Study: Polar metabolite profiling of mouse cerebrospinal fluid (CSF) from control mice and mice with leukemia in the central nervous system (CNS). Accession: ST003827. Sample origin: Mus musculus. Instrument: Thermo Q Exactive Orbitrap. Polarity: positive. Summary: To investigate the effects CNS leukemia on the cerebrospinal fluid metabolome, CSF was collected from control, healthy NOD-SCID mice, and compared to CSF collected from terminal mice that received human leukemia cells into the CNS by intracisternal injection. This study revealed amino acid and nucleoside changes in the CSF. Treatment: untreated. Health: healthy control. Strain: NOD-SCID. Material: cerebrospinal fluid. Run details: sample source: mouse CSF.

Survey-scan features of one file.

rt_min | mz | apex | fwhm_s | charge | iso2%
5.53 | 192.094 | 3.6e5 | 30 | - | -
5.53 | 414.228 | 1.9e5 | 49 | - | -
5.61 | 194.128 | 7.5e5 | 24 | - | -
5.69 | 276.071 | 2.5e6 | 16 | 1 | -
5.69 | 444.031 | 2.5e5 | 54 | - | -
5.72 | 294.154 | 1.9e6 | 10 | 1 | -
5.72 | 241.081 | 1.6e6 | 13 | - | -
5.72 | 127.050 | 1.0e6 | 10 | - | -
5.72 | 256.092 | 8.7e5 | 13 | - | -
5.72 | 290.086 | 8.6e5 | 17 | - | -
5.72 | 275.076 | 7.5e5 | 10 | - | -
5.72 | 438.059 | 7.4e5 | 14 | - | -
5.72 | 244.128 | 7.2e5 | 13 | - | -
5.72 | 289.139 | 6.4e5 | 14 | - | -
5.72 | 514.036 | 6.1e5 | 13 | - | -
5.72 | 398.976 | 5.1e5 | 8 | - | -
5.72 | 226.131 | 5.0e5 | 10 | - | -
5.72 | 218.102 | 4.9e5 | 14 | - | -
5.72 | 304.065 | 4.0e5 | 13 | - | -
5.72 | 295.149 | 3.8e5 | 25 | - | -
5.72 | 403.005 | 3.5e5 | 11 | - | -
5.72 | 387.223 | 3.2e5 | 17 | - | -
5.72 | 714.991 | 2.9e5 | 11 | - | -
5.72 | 300.071 | 2.8e5 | 14 | - | -
5.72 | 240.050 | 2.6e5 | 10 | - | -
5.72 | 232.117 | 2.3e5 | 10 | - | -
5.72 | 298.102 | 2.1e5 | 17 | - | -
5.72 | 326.086 | 2.0e5 | 22 | - | -
5.74 | 355.065 | 2.2e6 | 11 | 1 | -
5.74 | 274.091 | 2.1e6 | 14 | 1 | -
5.74 | 144.065 | 2.0e6 | 105 | - | -
5.74 | 247.092 | 1.2e6 | 14 | - | -
5.74 | 248.076 | 1.2e6 | 19 | - | -
5.74 | 272.076 | 1.2e6 | 21 | - | -
5.74 | 331.113 | 9.6e5 | 32 | - | -
5.74 | 284.076 | 9.2e5 | 30 | - | -
5.74 | 620.062 | 8.2e5 | 11 | 1 | -
5.74 | 227.066 | 7.9e5 | 11 | - | -
5.74 | 276.143 | 7.4e5 | 10 | - | -
5.74 | 285.071 | 7.3e5 | 11 | - | -
